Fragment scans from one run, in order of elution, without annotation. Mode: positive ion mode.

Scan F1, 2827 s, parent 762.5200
184.1968:17
475.5448:5
575.7458:11
576.7992:16
577.7650:100
744.7827:11

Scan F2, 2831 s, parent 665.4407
541.6767:13
552.4233:8
553.6735:11
591.7244:6
607.6049:75
608.6483:33
609.6542:100
646.8459:5
647.8064:33
648.7628:5

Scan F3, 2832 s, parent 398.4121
282.3149:33
284.3300:6
300.3249:8
310.3102:7
324.3614:17
338.3769:8
350.3773:4
356.3876:27
368.3881:37
380.3880:100

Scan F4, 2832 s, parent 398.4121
97.0817:22
113.1349:23
189.1241:5
281.1599:8
299.3498:14
355.4274:5
363.6735:23
371.3669:5
378.8748:9
379.8410:100

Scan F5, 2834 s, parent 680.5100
184.0733:100
185.0769:28
186.0776:13

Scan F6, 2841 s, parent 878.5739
287.0790:100
623.5323:19
791.5665:14
793.7990:27
818.8623:16
819.8475:16
820.8420:14
842.3959:12
860.9480:60
861.8181:24

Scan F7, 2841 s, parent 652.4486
109.1011:4
283.2622:9
297.2424:4
325.2737:8
386.1728:11
495.2648:73
551.3280:100
607.3908:45

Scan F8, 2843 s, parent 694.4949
184.1375:21
607.5381:100
635.8786:10
637.5292:13
638.7174:18
649.8257:11
658.9432:12
675.8697:19
676.8154:29
677.7036:11

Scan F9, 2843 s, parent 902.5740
138.1273:5
184.0730:29
199.1688:6
227.2004:100
228.2042:27
255.2303:7
461.2033:20
463.2195:19
729.7166:6
817.5015:19

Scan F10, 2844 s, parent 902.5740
287.1786:32
648.7147:20
717.1857:16
717.9980:65
789.9360:31
817.7285:100
841.0812:19
842.7108:16
844.9015:21
884.7910:56

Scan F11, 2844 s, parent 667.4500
509.2082:28
555.2511:8
565.2708:49
607.5282:6
611.3127:8
621.3335:100

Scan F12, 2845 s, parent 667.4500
555.4046:5
565.4693:6
607.7299:9
609.7491:6
611.5029:72
621.5588:100
648.8870:4
649.7776:9

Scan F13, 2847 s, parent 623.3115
322.1757:28
567.5876:13
604.6273:7
605.7103:24
606.5032:100

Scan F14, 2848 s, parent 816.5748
184.1719:17
210.2278:43
461.4979:10
575.7870:8
631.7339:93
704.8770:12
780.8496:24
782.7891:51
798.7966:100
799.9073:17

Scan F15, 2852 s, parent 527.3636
415.2396:16
471.3018:100
527.3622:15

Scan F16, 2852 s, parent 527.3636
471.4913:100
472.1300:5

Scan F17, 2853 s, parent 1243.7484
511.7159:10
651.5135:11
736.6459:10
879.7710:9
931.0503:17
952.8335:13
970.9194:10
1132.2507:11
1226.0559:100
1227.6149:9

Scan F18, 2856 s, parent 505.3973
447.5424:6
449.5215:40
459.6756:9
460.6540:8
487.5933:100

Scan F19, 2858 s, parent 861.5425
479.5480:18
497.3984:56
501.5478:27
601.7843:100
619.7703:15
677.0012:30
749.7731:22
803.9121:18
843.0242:16
843.8486:93

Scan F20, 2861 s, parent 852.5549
184.1211:13
518.6743:8
667.8593:15
739.9485:10
765.8545:13
792.8590:22
793.8600:19
818.8984:9
834.8464:100
843.6183:11

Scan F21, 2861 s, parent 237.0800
116.9680:84
134.9784:10
195.0358:100
237.0829:6

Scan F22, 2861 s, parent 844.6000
124.9376:8
184.0731:100
255.2320:9
264.2690:41
339.2863:12
463.2199:14
481.2365:11
482.2327:9
487.2214:10
505.2300:9

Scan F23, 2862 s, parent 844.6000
337.4142:7
339.3954:26
363.4224:30
488.4712:6
520.7415:9
659.8201:72
788.7410:10
808.9609:19
810.9454:33
826.8368:100

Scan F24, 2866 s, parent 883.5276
283.1689:80
601.6981:37
622.7044:5
623.7422:100
641.7247:7

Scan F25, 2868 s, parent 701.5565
184.1220:100
641.5848:12
642.6287:7
683.7085:15

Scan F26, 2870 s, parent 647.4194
479.2346:8
535.2966:62
591.3593:100
647.4218:83

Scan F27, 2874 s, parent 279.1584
149.1475:17
205.1238:100
205.7761:13

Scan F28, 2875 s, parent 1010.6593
309.3345:7
506.7996:19
524.6490:14
609.5688:8
825.8124:8
831.0933:13
848.8430:9
974.9330:12
992.9539:100
994.0918:11

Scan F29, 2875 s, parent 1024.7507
227.2002:98
255.2314:54
283.2629:100

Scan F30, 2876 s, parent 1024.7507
227.2607:39
227.8896:6
255.3073:29
283.3538:100
284.0261:11
1007.0485:5
1008.0186:17

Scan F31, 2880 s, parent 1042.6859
498.5106:5
538.7880:14
556.7706:100
718.8252:25
821.6447:7
880.8705:50
951.2601:6
951.9100:15
1025.2399:4

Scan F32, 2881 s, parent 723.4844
95.0857:6
133.0853:5
184.0729:100
185.0759:14
211.2230:6
309.2776:9
340.3542:7
540.4749:73
664.4686:27
671.0907:5

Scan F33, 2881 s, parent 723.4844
184.1771:14
390.4004:18
391.4611:10
482.4954:5
647.7253:4
663.9653:8
664.6855:100
704.7246:20
705.7374:37
706.7930:9

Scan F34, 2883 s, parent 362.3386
95.0858:11
109.1004:8
123.1172:12
137.1320:5
170.1663:7
200.1618:5
231.2511:5
296.1308:5
344.3310:12
362.3426:100

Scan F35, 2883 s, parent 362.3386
176.1657:7
189.1743:6
190.0813:7
207.7699:6
272.3116:6
302.0685:8
306.2926:12
317.3260:6
344.3960:100
345.3866:29

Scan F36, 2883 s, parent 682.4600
185.1688:14
565.9157:13
601.9194:26
619.5836:21
626.7449:19
637.7733:15
663.8715:25
664.7999:57
665.6691:100
674.3041:22

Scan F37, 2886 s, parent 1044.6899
539.8118:17
540.7743:13
556.7762:65
557.6950:100
558.7368:96
719.8401:27
720.8738:32
881.9075:32
882.8677:100
1026.9934:22

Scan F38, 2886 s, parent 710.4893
497.2449:16
535.2968:26
553.3075:34
591.3594:69
609.3694:28
647.4219:100
665.4319:9

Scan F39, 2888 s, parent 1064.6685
902.9430:100
903.9386:44

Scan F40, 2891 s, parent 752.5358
184.1216:90
364.4516:13
390.4053:100
391.3723:9
611.7286:33
647.8121:15
665.6345:42
692.6891:33
693.7069:29
734.8885:48

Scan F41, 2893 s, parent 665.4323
591.5708:11
609.5167:37
647.6288:100

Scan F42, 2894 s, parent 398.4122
125.1430:4
253.9544:6
283.3430:14
299.3015:40
313.8420:5
342.3398:11
343.2934:8
350.9040:10
381.4357:100
382.0943:9

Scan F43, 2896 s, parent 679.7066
184.0731:100
185.0768:30
186.0775:17

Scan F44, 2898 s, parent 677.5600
184.1393:100
621.6801:6
659.7847:12

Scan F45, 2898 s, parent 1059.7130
446.0942:64
575.8057:53
627.9975:52
628.6542:49
721.2174:46
763.7081:48
764.7714:59
912.8242:50
947.7772:99
1042.2666:100

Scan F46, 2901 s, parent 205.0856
135.0991:16
147.1908:14
149.0830:100
164.1388:4
177.2300:13
187.1614:15

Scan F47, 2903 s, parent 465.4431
99.1320:9
123.1307:7
155.1776:45
237.2850:33
264.2781:12
409.4568:100
418.6953:4
435.6903:8
448.5097:18

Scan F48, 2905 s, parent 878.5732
765.1854:14
793.8177:38
818.9490:26
819.8002:25
821.2057:19
833.8152:15
843.0603:18
846.8708:14
860.9771:100
862.0823:33

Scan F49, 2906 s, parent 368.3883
123.1288:14
177.0724:10
284.2894:16
295.3628:15
308.3745:43
311.2905:42
312.3612:28
321.9086:10
327.2627:12
351.4065:100

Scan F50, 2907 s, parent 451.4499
95.1122:22
109.1306:47
123.1595:54
137.1160:34
151.1842:100
153.1897:23
179.1979:45
393.6762:25
405.4869:27
432.9004:52

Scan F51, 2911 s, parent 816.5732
184.1633:14
562.5673:5
631.7827:100
704.8348:6
732.0043:6
756.9521:7
782.7605:9
798.2662:6
798.9253:37
799.9227:12

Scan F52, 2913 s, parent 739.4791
184.0734:56
364.3920:32
377.4462:53
488.5767:23
599.7446:100
680.5724:24
681.6399:38
721.8500:28
722.7520:84
723.7346:14

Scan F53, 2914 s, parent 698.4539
362.3162:6
603.2740:4
638.6833:8
639.7143:5
680.9960:17
681.6417:100
682.3146:6

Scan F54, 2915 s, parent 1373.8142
697.5795:97
699.8501:60
704.6229:60
847.8754:78
958.5623:94
1035.1395:100
1036.1672:69
1260.2411:63
1344.6740:59
1356.2777:60

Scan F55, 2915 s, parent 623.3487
371.0677:12
399.0993:85
427.1301:5
455.1612:100
511.2202:43

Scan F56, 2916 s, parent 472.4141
202.1547:7
215.2078:11
220.1753:10
414.4949:18
417.4456:7
426.5250:12
427.4908:21
453.5560:26
454.5399:100
455.5131:47

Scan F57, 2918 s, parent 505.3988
431.6811:7
449.4290:24
473.7039:5
477.7951:6
486.7291:5
487.6650:100
497.1421:4

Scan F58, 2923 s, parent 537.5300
149.0446:38
183.1497:41
281.0503:43
282.0523:58
299.0619:76
300.0615:100
360.0279:26
416.0373:67
425.1506:24
481.2134:57

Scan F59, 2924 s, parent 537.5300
282.2486:16
477.6683:6
479.4545:5
481.4828:28
490.7041:9
492.7050:6
504.3147:26
505.4521:14
520.3560:100
521.3882:21

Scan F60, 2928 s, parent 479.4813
109.1292:63
123.1377:60
127.1566:12
138.1668:11
149.1616:9
151.1819:100
153.1884:23
165.2086:47
166.1992:10
180.1648:9

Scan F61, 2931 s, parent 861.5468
555.6741:6
601.7119:100
676.8807:13
715.6509:6
730.8516:9
749.9209:7
776.8875:11
801.6241:8
843.7969:28
844.9189:11

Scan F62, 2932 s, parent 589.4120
533.4957:100
544.5641:6
571.7355:11

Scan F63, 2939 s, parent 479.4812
109.1210:73
123.1360:56
125.1154:52
137.1281:46
139.1577:38
151.1617:100
165.1996:49
179.1779:46
193.2399:80
423.4014:39

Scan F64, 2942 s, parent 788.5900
184.1796:33
601.7746:10
602.7673:16
603.7710:100
730.8026:13
770.9138:8

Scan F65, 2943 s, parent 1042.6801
537.7565:6
556.8564:7
699.8011:5
718.4982:4
729.7690:5
881.0037:7
923.8660:4
951.8759:24
1024.2014:8
1025.0389:100

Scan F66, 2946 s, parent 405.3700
176.2159:11
275.3233:18
319.7335:12
364.4317:15
372.8237:13
377.7794:10
386.6544:100
388.4326:30

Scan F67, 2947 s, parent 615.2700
342.2091:21
502.5472:5
515.6133:8
516.6246:4
579.8346:5
596.7506:13
597.8115:38
598.4593:100
607.2981:5

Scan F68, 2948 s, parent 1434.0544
704.7377:100
718.7482:12
730.7377:100
744.7505:18
887.8840:5
913.8418:8
1375.4835:5

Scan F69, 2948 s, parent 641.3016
100.1125:10
106.9598:5
352.3987:5
473.2813:45
483.2341:7
484.2331:20
486.3223:10
529.2239:10
529.3434:100
585.4048:27

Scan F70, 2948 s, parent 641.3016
516.7516:9
529.5723:9
541.6481:10
542.6071:15
583.6871:13
584.6981:13
585.6242:100
596.5886:65
622.7662:30
623.7003:37

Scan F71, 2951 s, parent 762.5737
184.1140:26
185.1090:4
575.7477:9
576.7131:19
577.7009:100
621.8058:7
704.8049:33
744.8241:12
745.8380:4

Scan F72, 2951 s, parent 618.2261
97.1016:6
132.1205:5
153.8922:5
184.0707:6
251.8390:6
385.3860:8
526.4272:5
529.5768:5
561.4108:5
618.2254:100

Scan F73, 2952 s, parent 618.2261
505.5931:26
506.6783:20
557.7252:15
559.7271:13
560.6968:9
561.6125:12
562.6467:16
581.7603:12
599.7407:100
600.7139:85

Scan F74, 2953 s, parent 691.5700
184.0732:100
185.0767:25
186.0775:11

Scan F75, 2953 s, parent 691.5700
184.1321:100
185.0831:36
186.1092:11
672.8248:8
673.7923:22

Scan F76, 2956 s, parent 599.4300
496.7484:8
524.7557:8
541.6536:10
542.5204:25
543.6334:75
552.8647:7
563.7068:8
580.7513:100
581.7053:78
582.3757:10

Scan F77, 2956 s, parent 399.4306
127.0791:6
199.2203:12
255.3174:25
299.2921:100
343.4065:7
353.6640:6
356.4272:6
368.6705:9
369.7868:10
372.2403:6

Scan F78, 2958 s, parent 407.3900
137.1397:41
169.2025:47
195.2404:7
211.2621:59
211.9916:7
222.0007:8
225.2823:100
263.2991:36
324.3722:10
390.4466:32

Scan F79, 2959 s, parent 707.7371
184.0732:100
185.0769:16
186.0775:16
354.3729:6
355.3764:6

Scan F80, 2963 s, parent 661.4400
493.2505:8
549.3127:45
605.3757:99
661.4382:100

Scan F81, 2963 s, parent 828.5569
184.1547:27
476.5807:13
574.4453:10
643.7419:15
743.8641:17
768.8604:22
770.7903:11
794.8966:28
810.8270:100
811.7045:16

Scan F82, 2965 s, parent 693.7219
146.9814:10
184.0730:70
185.0765:10
340.3566:24
354.3724:100

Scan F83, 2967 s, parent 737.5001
184.1763:36
375.3922:20
653.7904:27
661.6810:30
662.6915:100
679.7507:67
680.8132:26
682.8699:19
693.8290:19
720.8351:63

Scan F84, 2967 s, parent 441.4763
100.0660:43
139.1463:61
217.2634:49
269.3226:69
274.2382:67
356.6715:62
384.6896:41
394.7531:50
395.7785:100
413.7178:38

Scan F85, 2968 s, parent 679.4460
184.1663:100
185.1056:14
341.4246:4
623.5558:39
660.8751:7
661.7707:38
662.7792:5

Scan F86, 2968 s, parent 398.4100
354.3727:8
370.4042:100
380.3880:42

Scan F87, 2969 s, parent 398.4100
154.1285:8
160.1360:9
191.1966:7
225.2683:9
269.0827:7
338.4105:9
339.7484:16
342.3990:15
381.4373:100
382.0396:16

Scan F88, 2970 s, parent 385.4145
128.9871:15
217.0045:31
245.1096:11
259.3061:15
310.3530:25
330.3386:19
338.7894:17
341.3009:84
342.0356:13
366.6642:100

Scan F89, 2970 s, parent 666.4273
592.5411:7
603.7214:8
606.6995:8
608.6605:10
609.6250:10
610.6064:34
621.7981:8
648.0045:24
648.7078:100
649.5758:13

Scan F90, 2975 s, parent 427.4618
129.0677:7
185.1382:47
203.2252:15
217.2241:10
269.2980:48
287.3232:14
297.2847:24
301.3642:7
315.3253:100
371.1994:12

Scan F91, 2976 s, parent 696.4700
555.7443:5
661.7133:16
679.0260:15
679.6923:100

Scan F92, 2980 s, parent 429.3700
173.1277:12
201.1897:100
202.1383:4
219.1502:12
319.0936:5
341.1058:10

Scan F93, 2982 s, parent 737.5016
171.1377:59
172.1417:9
184.0731:100
185.0772:20
186.0771:7
227.2009:5
311.2939:54
312.2982:19

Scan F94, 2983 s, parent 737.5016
184.1115:46
552.8724:27
596.7094:31
677.8046:29
678.7001:37
679.8303:40
692.7037:30
718.7399:26
719.7839:100
720.7583:31

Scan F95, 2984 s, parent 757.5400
184.0731:100
185.0768:22
186.0777:12

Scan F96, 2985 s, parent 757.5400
184.0704:75
185.1857:20
339.3916:100
461.5465:43
598.7421:19
644.8486:14
645.9039:15
683.7754:20
698.6583:28
739.6840:93

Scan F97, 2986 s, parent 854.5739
669.6744:23
741.9630:20
742.9370:35
753.8561:16
767.8185:17
794.7007:32
805.5243:24
820.9198:25
836.9016:100
837.8376:52

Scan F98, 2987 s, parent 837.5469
145.9055:7
146.9816:35
184.0731:100
185.0766:9
227.2005:33
228.2041:17
547.4750:11
569.4523:46
693.4532:23
752.5163:22

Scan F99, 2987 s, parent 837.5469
499.1836:6
577.8230:11
628.8871:6
652.7792:20
696.8394:7
706.7390:6
752.7874:100
753.8833:8
778.8175:11
819.7922:22

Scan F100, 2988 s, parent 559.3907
503.4590:100
504.2589:5
540.8862:5
541.7313:13

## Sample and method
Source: Homo sapiens
Instrument: LTQ Orbitrap Velos
Preparation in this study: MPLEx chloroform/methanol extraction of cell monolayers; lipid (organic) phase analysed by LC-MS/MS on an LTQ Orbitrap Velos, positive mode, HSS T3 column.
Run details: treatment: icMERS-CoV infection; material: primary human airway epithelial cells; time: 24 h; method: lipidomics LC-MS/MS positive mode, HSS T3 column, LTQ Orbitrap Velos
Data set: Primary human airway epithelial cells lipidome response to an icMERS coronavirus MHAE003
